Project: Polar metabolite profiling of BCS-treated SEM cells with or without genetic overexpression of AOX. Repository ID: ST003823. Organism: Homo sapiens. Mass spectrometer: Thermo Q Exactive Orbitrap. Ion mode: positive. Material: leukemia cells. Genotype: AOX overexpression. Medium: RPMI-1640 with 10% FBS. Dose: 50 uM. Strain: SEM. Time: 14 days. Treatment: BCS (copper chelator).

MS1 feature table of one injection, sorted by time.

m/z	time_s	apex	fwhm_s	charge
340.085	657	2.5e5	12	1
284.196	657	1.0e5	93	-
482.995	657	9.8e4	12	-
268.966	657	7.4e4	14	-
414.949	657	6.7e4	9	-
261.071	657	6.5e4	11	-
165.051	657	5.8e4	24	-
395.997	657	4.3e4	6	-
181.008	659	2.4e5	12	-
313.028	659	1.4e5	14	-
205.081	659	1.1e5	11	-
468.998	659	6.5e4	6	-
392.967	659	5.8e4	9	-
360.138	659	4.7e4	14	-
196.982	659	4.7e4	8	-
304.065	659	4.5e4	12	-
461.000	659	4.1e4	6	-
273.036	660	4.2e5	17	1
367.096	660	3.1e5	34	1
389.078	660	2.6e5	12	-
246.984	660	2.3e5	11	-
447.016	660	1.3e5	8	-
278.086	660	1.3e5	20	-
454.996	660	6.3e4	9	-
208.045	660	6.0e4	12	-
276.154	660	4.5e4	9	-
200.041	660	4.5e4	12	-
356.057	660	4.4e4	6	-
333.044	660	3.9e4	21	-
226.055	662	6.3e5	11	1
313.065	662	2.4e5	14	-
349.085	662	2.0e5	12	-
442.061	662	1.9e5	9	-
331.075	662	1.6e5	14	-
334.075	662	1.3e5	11	-
303.081	662	8.5e4	12	-
190.034	662	5.8e4	15	-
322.075	662	5.2e4	20	-
462.991	662	5.1e4	8	-
405.051	662	4.8e4	8	-
